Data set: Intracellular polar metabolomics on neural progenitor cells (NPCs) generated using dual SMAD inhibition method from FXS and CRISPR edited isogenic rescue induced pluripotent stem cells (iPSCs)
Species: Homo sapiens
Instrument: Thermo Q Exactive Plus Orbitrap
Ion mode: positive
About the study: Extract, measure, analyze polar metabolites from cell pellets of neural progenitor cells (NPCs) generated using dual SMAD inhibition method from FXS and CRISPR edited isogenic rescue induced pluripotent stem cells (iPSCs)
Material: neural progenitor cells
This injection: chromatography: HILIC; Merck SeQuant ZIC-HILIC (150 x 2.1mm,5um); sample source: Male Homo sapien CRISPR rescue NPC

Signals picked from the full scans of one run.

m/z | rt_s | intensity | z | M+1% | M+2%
566.011 | 131 | 5.6e5 | 3 | 101 | -
674.748 | 131 | 5.0e5 | - | - | -
694.421 | 132 | 3.3e7 | 2 | 68 | -
672.408 | 132 | 3.3e7 | 2 | 66 | -
716.434 | 132 | 2.9e7 | 2 | 69 | -
738.447 | 132 | 2.6e7 | 2 | 73 | -
760.460 | 132 | 1.8e7 | 2 | 81 | -
782.473 | 132 | 1.5e7 | 2 | 77 | -
804.486 | 132 | 9.5e6 | 2 | 74 | -
826.499 | 132 | 6.9e6 | 2 | 78 | -
557.011 | 132 | 6.9e6 | 3 | 80 | -
542.336 | 132 | 6.7e6 | 3 | 95 | -
692.405 | 132 | 5.8e6 | 1 | 35 | -
848.512 | 132 | 3.7e6 | 2 | 79 | -
648.379 | 132 | 3.6e6 | 1 | 31 | -
870.524 | 132 | 2.3e6 | 2 | 80 | -
615.713 | 132 | 2.2e6 | 3 | 91 | -
608.385 | 132 | 1.7e6 | 1 | 25 | -
74.712 | 132 | 1.7e6 | - | - | -
77.158 | 132 | 1.7e6 | - | - | -
79.603 | 132 | 1.5e6 | - | - | -
82.049 | 132 | 1.3e6 | - | - | -
77.213 | 132 | 1.1e6 | - | - | -
74.767 | 132 | 1.1e6 | - | - | -
79.659 | 132 | 9.4e5 | - | - | -
72.322 | 132 | 9.4e5 | - | - | -
82.105 | 132 | 9.4e5 | - | - | -
914.549 | 132 | 8.6e5 | 2 | 71 | -
707.920 | 132 | 7.8e5 | - | - | -
520.332 | 132 | 6.9e5 | - | - | -
86.941 | 132 | 6.8e5 | - | - | -
84.551 | 132 | 6.7e5 | - | - | -
551.335 | 132 | 6.5e5 | 3 | 77 | -
685.907 | 132 | 5.7e5 | - | - | -
650.395 | 134 | 2.9e7 | 2 | 66 | -
628.382 | 134 | 2.7e7 | 2 | 61 | -
604.353 | 134 | 1.9e6 | 1 | 34 | -
72.266 | 134 | 1.6e6 | - | - | -
483.634 | 134 | 1.3e6 | 3 | 78 | -
253.164 | 134 | 1.1e6 | - | - | -
564.359 | 134 | 9.5e5 | 1 | 22 | -
619.868 | 134 | 9.0e5 | - | - | -
663.895 | 134 | 8.9e5 | - | - | -
641.881 | 134 | 7.7e5 | 2 | 60 | -
270.191 | 134 | 6.6e5 | - | - | -
729.934 | 134 | 5.4e5 | 2 | 65 | -
606.369 | 135 | 2.1e7 | 2 | 59 | -
584.356 | 135 | 1.7e7 | 2 | 59 | -
560.327 | 135 | 1.1e6 | 1 | 33 | -
543.339 | 135 | 9.7e5 | - | - | -
575.842 | 135 | 9.3e5 | 1 | 28 | -
801.386 | 135 | 5.8e5 | - | - | -
522.320 | 135 | 4.6e5 | - | - | -
562.343 | 137 | 1.2e7 | 2 | 55 | -
209.138 | 137 | 1.1e7 | 1 | 10 | -
540.330 | 137 | 7.7e6 | 2 | 51 | -
518.317 | 137 | 4.3e6 | 2 | 49 | -
496.303 | 137 | 2.0e6 | 2 | 55 | -
226.165 | 137 | 1.5e6 | - | - | -
553.829 | 137 | 7.3e5 | 2 | 53 | -
757.360 | 137 | 5.6e5 | 1 | 39 | -
717.369 | 137 | 5.4e5 | - | - | -
509.803 | 137 | 5.0e5 | - | - | -
845.413 | 137 | 4.8e5 | - | - | -
516.302 | 137 | 4.8e5 | - | - | -
761.392 | 137 | 4.8e5 | - | - | -
474.290 | 138 | 1.2e6 | 2 | 43 | -
597.855 | 138 | 8.7e5 | 1 | 20 | -
664.396 | 138 | 6.6e5 | - | - | -
432.280 | 138 | 6.5e5 | - | - | -
476.306 | 138 | 6.3e5 | - | - | -
531.816 | 138 | 6.3e5 | 2 | 55 | -
226.180 | 138 | 4.7e5 | - | - | -
620.369 | 140 | 6.6e5 | - | - | -
576.342 | 140 | 5.0e5 | - | - | -
165.112 | 141 | 4.9e6 | 1 | 9 | -
182.139 | 141 | 6.8e5 | - | - | -
754.128 | 141 | 5.3e5 | - | - | -
302.196 | 145 | 8.2e5 | - | - | -
192.159 | 145 | 7.1e5 | - | - | -
195.123 | 150 | 1.1e6 | - | - | -
372.222 | 150 | 4.6e5 | - | - | -
159.113 | 151 | 6.1e5 | - | - | -
520.508 | 151 | 5.8e5 | 1 | 35 | -
104.071 | 152 | 1.7e6 | - | - | -
114.092 | 154 | 1.1e7 | 1 | 7 | -
122.081 | 154 | 1.0e7 | - | - | -
105.102 | 154 | 3.3e6 | - | - | -
124.087 | 154 | 3.3e6 | - | - | -
168.069 | 155 | 1.8e6 | - | - | -
86.097 | 157 | 2.6e6 | 1 | 7 | -
388.253 | 157 | 8.9e5 | - | - | -
181.026 | 157 | 4.8e5 | - | - | -
453.209 | 157 | 4.7e5 | - | - | -
123.055 | 161 | 4.2e6 | - | - | -
239.149 | 167 | 1.2e6 | - | - | -
344.227 | 167 | 9.6e5 | - | - | -
283.175 | 167 | 8.3e5 | - | - | -
300.201 | 168 | 6.7e5 | - | - | -
151.096 | 171 | 6.0e5 | - | - | -
321.131 | 178 | 6.4e5 | - | - | -
277.104 | 180 | 5.9e5 | - | - | -
365.157 | 184 | 6.3e5 | - | - | -
409.183 | 184 | 5.1e5 | - | - | -
202.180 | 185 | 9.8e5 | 1 | 15 | -
123.055 | 190 | 6.9e6 | - | - | -
141.102 | 194 | 6.7e5 | - | - | -
146.980 | 194 | 4.6e5 | - | - | -
88.076 | 196 | 4.9e6 | - | - | -
91.055 | 196 | 7.9e5 | 1 | 11 | -
124.087 | 197 | 3.3e6 | - | - | -
123.085 | 201 | 4.5e5 | - | - | -
113.108 | 203 | 1.6e6 | - | - | -
91.055 | 204 | 8.9e5 | - | - | -
178.122 | 206 | 4.3e7 | 1 | 12 | 1
124.087 | 206 | 3.6e6 | - | - | -
246.170 | 206 | 1.7e6 | 1 | 12 | -
144.982 | 207 | 9.3e5 | - | - | -
113.108 | 208 | 1.7e6 | - | - | -
90.092 | 208 | 1.1e6 | - | - | -
91.055 | 208 | 8.6e5 | - | - | -
121.040 | 216 | 7.4e5 | - | - | -
102.128 | 216 | 4.8e5 | - | - | -
139.050 | 218 | 4.8e5 | - | - | -
88.076 | 221 | 5.1e6 | - | - | -
157.170 | 221 | 6.1e5 | - | - | -
170.081 | 223 | 1.6e7 | 1 | 8 | 1
152.070 | 223 | 2.8e6 | 1 | 8 | -
134.060 | 224 | 4.7e5 | - | - | -
127.123 | 226 | 3.8e6 | 1 | 8 | -
271.074 | 227 | 1.3e6 | 1 | 14 | 5
206.025 | 227 | 1.1e6 | - | - | -
127.087 | 227 | 6.6e5 | - | - | -
150.055 | 230 | 5.2e5 | - | - | -
86.097 | 231 | 1.8e6 | - | - | -
119.090 | 237 | 8.0e5 | - | - | -
232.154 | 239 | 1.4e7 | 1 | 11 | 1
88.076 | 240 | 5.0e6 | - | - | -
150.112 | 242 | 8.1e5 | - | - | -
72.081 | 243 | 6.5e5 | - | - | -
131.118 | 249 | 1.3e6 | - | - | -
124.087 | 250 | 3.9e6 | - | - | -
144.982 | 252 | 8.1e5 | - | - | -
134.027 | 257 | 1.1e6 | - | - | -
127.087 | 257 | 6.8e5 | - | - | -
72.081 | 259 | 7.6e5 | - | - | -
88.022 | 259 | 5.8e5 | - | - | -
168.069 | 260 | 2.6e6 | - | - | -
198.079 | 260 | 4.6e5 | - | - | -
247.166 | 262 | 5.5e5 | - | - | -
220.118 | 266 | 5.0e7 | 1 | 10 | 1
242.100 | 266 | 5.9e6 | 1 | 10 | -
184.097 | 266 | 9.1e5 | 1 | 9 | -
90.055 | 267 | 5.8e5 | - | - | -
136.062 | 270 | 1.1e7 | - | - | -
202.107 | 270 | 3.1e6 | 1 | 9 | -
119.090 | 270 | 8.3e5 | - | - | -
127.087 | 270 | 7.8e5 | - | - | -
86.097 | 272 | 1.6e6 | - | - | -
104.107 | 273 | 6.8e6 | - | - | -
88.076 | 273 | 5.3e6 | - | - | -
127.123 | 273 | 3.0e6 | - | - | -
125.071 | 273 | 2.7e6 | 1 | 7 | -
141.102 | 273 | 8.6e5 | - | - | -
166.097 | 273 | 7.0e5 | 1 | 11 | -
73.077 | 275 | 6.6e5 | - | - | -
104.118 | 276 | 6.3e5 | - | - | -
114.066 | 279 | 1.8e6 | 1 | 4 | -
105.102 | 280 | 4.3e6 | - | - | -
124.087 | 282 | 4.0e6 | - | - | -
86.097 | 282 | 1.3e6 | - | - | -
72.081 | 282 | 9.3e5 | - | - | -
218.138 | 283 | 1.9e6 | 1 | 11 | -
234.077 | 286 | 1.1e6 | - | - | -
126.055 | 289 | 1.9e6 | - | - | -
144.982 | 289 | 8.2e5 | - | - | -
98.072 | 289 | 6.3e5 | - | - | -
103.055 | 289 | 4.6e5 | - | - | -
166.086 | 290 | 7.5e6 | 1 | 9 | -
120.081 | 290 | 6.9e6 | 1 | 9 | -
180.138 | 290 | 6.5e5 | 1 | 13 | -
97.076 | 290 | 6.3e5 | - | - | -
86.060 | 290 | 4.8e5 | - | - | -
88.076 | 296 | 7.2e6 | 1 | 5 | -
74.097 | 296 | 4.5e6 | - | - | -
119.090 | 298 | 1.1e6 | - | - | -
144.982 | 298 | 8.8e5 | - | - | -
104.118 | 299 | 1.2e6 | - | - | -
112.051 | 308 | 5.5e5 | - | - | -
137.046 | 308 | 4.7e5 | - | - | -
127.087 | 309 | 8.3e5 | - | - | -
74.097 | 310 | 4.9e6 | - | - | -
90.092 | 310 | 1.3e6 | - | - | -
200.176 | 310 | 5.5e5 | - | - | -
105.102 | 315 | 5.0e6 | - | - | -
95.061 | 315 | 1.2e6 | - | - | -
127.087 | 315 | 8.0e5 | - | - | -
87.092 | 316 | 8.7e5 | - | - | -
74.097 | 318 | 5.2e6 | - | - | -
132.102 | 319 | 6.3e6 | 1 | 8 | -
86.097 | 319 | 4.0e6 | - | - | -
104.118 | 319 | 1.2e6 | - | - | -
88.076 | 321 | 6.8e6 | - | - | -
124.087 | 321 | 4.3e6 | 1 | 7 | -
113.107 | 321 | 3.7e6 | - | - | -
95.061 | 321 | 1.3e6 | - | - | -
112.087 | 321 | 7.6e5 | - | - | -
74.097 | 322 | 6.3e6 | - | - | -
131.118 | 322 | 1.5e6 | - | - | -
250.051 | 326 | 2.5e6 | 1 | 7 | 7
198.087 | 329 | 2.7e6 | 1 | 8 | -
124.087 | 331 | 3.3e6 | - | - | -
194.085 | 331 | 5.0e5 | - | - | -
501.181 | 331 | 4.7e5 | - | - | -
277.061 | 332 | 1.7e7 | 1 | 7 | 8
204.123 | 332 | 1.5e7 | 1 | 11 | -
104.107 | 332 | 5.5e6 | - | - | -
174.149 | 332 | 2.8e6 | 1 | 9 | -
127.123 | 332 | 2.5e6 | - | - | -
139.123 | 332 | 8.8e5 | 1 | 11 | -
239.082 | 332 | 5.3e5 | - | - | -
239.093 | 333 | 3.1e6 | - | - | -
284.163 | 335 | 5.3e6 | 1 | 10 | 6
239.106 | 336 | 4.3e8 | 1 | 8 | 4
477.204 | 336 | 7.2e7 | 1 | 19 | 7
715.302 | 336 | 2.9e6 | 1 | 29 | 15
240.104 | 336 | 2.6e6 | - | - | -
975.382 | 336 | 1.4e6 | 1 | 43 | 27
953.400 | 336 | 6.2e5 | 1 | 45 | 20
370.200 | 336 | 5.8e5 | - | - | -
132.102 | 338 | 4.8e6 | - | - | -
739.282 | 338 | 6.8e5 | 1 | 33 | -
515.160 | 339 | 3.4e6 | 1 | 19 | 18
88.076 | 339 | 3.4e6 | - | - | -
124.087 | 339 | 2.8e6 | - | - | -
239.096 | 339 | 2.4e6 | - | - | -
130.159 | 339 | 2.0e6 | - | - | -
450.193 | 339 | 1.6e6 | - | - | -
297.159 | 339 | 7.9e5 | - | - | -
753.254 | 339 | 7.7e5 | 1 | 31 | 23
499.186 | 340 | 5.9e6 | 1 | 22 | -
262.091 | 340 | 6.7e5 | - | - | -
315.017 | 340 | 5.2e5 | - | - | -
737.284 | 342 | 4.5e6 | 1 | 30 | -
118.086 | 343 | 3.6e7 | 1 | 6 | -
343.200 | 343 | 5.8e6 | 1 | 13 | -
90.092 | 343 | 2.4e6 | - | - | -
74.097 | 345 | 5.3e6 | - | - | -
360.179 | 345 | 3.9e6 | 1 | 16 | -
342.216 | 345 | 1.6e6 | - | - | -
133.032 | 345 | 1.2e6 | - | - | -
327.206 | 345 | 7.5e5 | 1 | 16 | -
150.058 | 348 | 2.9e6 | 1 | 9 | 5
261.087 | 349 | 7.6e6 | - | - | -
205.097 | 349 | 4.7e5 | - | - | -
74.097 | 350 | 6.5e6 | - | - | -
88.076 | 350 | 6.2e6 | - | - | -
130.159 | 350 | 5.2e6 | 1 | 8 | -
250.051 | 350 | 3.0e6 | 1 | 7 | 8
147.113 | 350 | 2.0e6 | - | - | -
156.042 | 350 | 1.6e6 | - | - | -
127.087 | 350 | 1.3e6 | - | - | -
139.123 | 350 | 9.3e5 | - | - | -
188.070 | 350 | 7.0e5 | 1 | 12 | -
186.124 | 350 | 5.0e5 | - | - | -
283.069 | 353 | 4.4e5 | - | - | -
104.107 | 355 | 3.6e6 | - | - | -
201.087 | 355 | 1.2e6 | 1 | 8 | -
139.050 | 355 | 7.8e5 | 1 | 9 | -
171.113 | 356 | 3.1e6 | - | - | -
131.118 | 356 | 2.6e6 | - | - | -
88.076 | 359 | 7.4e6 | - | - | -
105.102 | 360 | 6.1e6 | - | - | -
139.123 | 366 | 9.0e5 | - | - | -
126.103 | 369 | 1.0e6 | - | - | -
105.102 | 370 | 6.7e6 | - | - | -
88.076 | 372 | 7.8e6 | - | - | -
87.092 | 372 | 1.2e6 | - | - | -
115.123 | 372 | 1.1e6 | - | - | -
74.097 | 375 | 6.3e6 | - | - | -
127.123 | 378 | 1.6e6 | - | - | -
144.982 | 378 | 9.0e5 | - | - | -
104.107 | 379 | 3.4e6 | - | - | -
104.071 | 379 | 1.5e6 | 1 | 5 | -
189.123 | 383 | 1.6e6 | 1 | 10 | -
127.050 | 383 | 9.1e5 | - | - | -
88.076 | 386 | 8.6e6 | - | - | -
74.097 | 386 | 7.5e6 | - | - | -
124.087 | 386 | 3.7e6 | - | - | -
72.081 | 386 | 3.4e6 | 1 | 6 | -
129.102 | 386 | 2.0e6 | 1 | 7 | -
115.087 | 386 | 1.6e6 | - | - | -
194.117 | 386 | 1.5e6 | - | - | -
130.159 | 386 | 1.4e6 | - | - | -
90.092 | 386 | 1.3e6 | - | - | -
139.123 | 386 | 1.1e6 | - | - | -
95.061 | 386 | 1.1e6 | - | - | -
154.134 | 386 | 6.4e5 | 1 | 12 | -
107.061 | 386 | 5.0e5 | - | - | -
113.107 | 388 | 4.2e6 | - | - | -
171.113 | 388 | 3.1e6 | - | - | -
105.102 | 393 | 7.4e6 | - | - | -
90.092 | 395 | 1.6e6 | - | - | -
70.066 | 396 | 5.3e6 | - | - | -
126.103 | 396 | 1.3e6 | - | - | -
95.061 | 396 | 1.2e6 | - | - | -
139.123 | 396 | 1.1e6 | - | - | -
116.071 | 399 | 1.2e8 | 1 | 6 | -
90.092 | 399 | 2.1e6 | - | - | -
117.068 | 399 | 4.6e5 | - | - | -
70.066 | 402 | 8.3e6 | 1 | 8 | -
234.077 | 402 | 1.9e6 | - | - | -
116.075 | 402 | 1.1e6 | 1 | 12 | 59
160.034 | 402 | 5.1e5 | - | - | -
157.097 | 404 | 5.0e5 | - | - | -
90.092 | 405 | 1.7e6 | 1 | 6 | -
87.092 | 405 | 1.6e6 | 1 | 6 | -
116.074 | 405 | 9.1e5 | 1 | 14 | 69
116.067 | 405 | 8.0e5 | - | - | -
100.112 | 405 | 7.0e5 | - | - | -
117.068 | 405 | 5.3e5 | - | - | -
180.102 | 405 | 4.6e5 | - | - | -
118.123 | 406 | 1.4e6 | - | - | -
127.087 | 406 | 1.3e6 | - | - | -
86.097 | 406 | 8.1e5 | - | - | -
115.123 | 406 | 7.8e5 | - | - | -
182.081 | 408 | 2.7e6 | 1 | 10 | -
136.076 | 408 | 9.9e5 | - | - | -
138.102 | 409 | 4.7e6 | 1 | 7 | -
124.087 | 409 | 3.1e6 | - | - | -
224.128 | 409 | 2.1e6 | - | - | -
127.123 | 409 | 1.5e6 | - | - | -
126.103 | 409 | 1.3e6 | 1 | 8 | -
165.054 | 409 | 8.2e5 | 1 | 11 | -
105.102 | 411 | 7.3e6 | - | - | -
118.123 | 412 | 1.8e6 | 1 | 7 | -
100.112 | 412 | 6.5e5 | 1 | 9 | -
114.103 | 412 | 4.8e5 | - | - | -
123.040 | 415 | 7.4e5 | - | - | -
87.044 | 416 | 5.3e6 | - | - | -
105.102 | 419 | 8.0e6 | 1 | 5 | -
104.118 | 419 | 2.4e6 | - | - | -
104.071 | 419 | 1.4e6 | - | - | -
90.092 | 421 | 1.9e6 | - | - | -
87.044 | 422 | 1.3e7 | - | - | -
104.118 | 425 | 2.6e6 | - | - | -
146.117 | 426 | 1.5e8 | 1 | 0 | -
162.112 | 426 | 4.6e7 | 1 | 8 | -
147.121 | 426 | 1.1e7 | 1 | 3 | 1
88.076 | 426 | 9.2e6 | 1 | 5 | -
105.102 | 426 | 8.0e6 | - | - | -
124.087 | 426 | 3.0e6 | - | - | -
86.097 | 426 | 1.1e6 | 1 | 9 | -
102.128 | 426 | 5.8e5 | - | - | -
139.018 | 426 | 5.1e5 | - | - | -
87.044 | 429 | 1.2e7 | 1 | 6 | -
104.107 | 432 | 6.3e6 | 1 | 6 | -
112.087 | 432 | 5.0e5 | - | - | -
303.137 | 432 | 4.6e5 | - | - | -
88.112 | 436 | 1.4e6 | - | - | -
90.092 | 436 | 1.1e6 | - | - | -
74.097 | 438 | 6.8e6 | - | - | -
125.071 | 438 | 1.7e6 | - | - | -
139.123 | 438 | 1.0e6 | - | - | -
147.022 | 438 | 7.0e5 | - | - | -
198.089 | 438 | 4.9e5 | - | - | -
124.087 | 439 | 2.7e6 | - | - | -
126.103 | 441 | 9.6e5 | - | - | -
276.195 | 442 | 8.3e5 | - | - | -
212.095 | 444 | 3.7e7 | - | - | -
90.092 | 444 | 1.1e6 | - | - | -
214.091 | 445 | 1.7e6 | 1 | 8 | -
239.106 | 451 | 6.7e5 | 1 | 10 | -
340.047 | 456 | 9.0e5 | - | - | -
446.053 | 456 | 9.0e5 | - | - | -
444.056 | 456 | 6.9e5 | - | - | -
177.043 | 456 | 6.3e5 | - | - | -
497.059 | 456 | 6.1e5 | - | - | -
336.052 | 456 | 5.7e5 | - | - | -
179.040 | 456 | 5.6e5 | - | - | -
713.066 | 458 | 1.2e6 | 1 | 9 | 82
338.050 | 458 | 1.1e6 | - | - | -
711.069 | 458 | 1.0e6 | 1 | 9 | -
499.056 | 458 | 7.8e5 | - | - | -
448.050 | 458 | 6.1e5 | - | - | -
501.053 | 458 | 6.0e5 | - | - | -
717.060 | 458 | 6.0e5 | - | - | -
285.046 | 458 | 5.3e5 | - | - | -
709.072 | 458 | 4.9e5 | - | - | -
104.107 | 461 | 1.8e6 | - | - | -
213.098 | 462 | 2.7e6 | - | - | -
137.046 | 462 | 4.5e5 | - | - | -
205.068 | 464 | 5.0e5 | - | - | -
136.062 | 465 | 1.0e7 | - | - | -
111.092 | 465 | 1.3e6 | - | - | -
119.090 | 465 | 1.3e6 | - | - | -
139.123 | 465 | 9.7e5 | - | - | -
146.117 | 467 | 9.4e5 | - | - | -
231.134 | 467 | 4.8e5 | - | - | -
120.066 | 469 | 9.6e6 | 1 | 5 | -
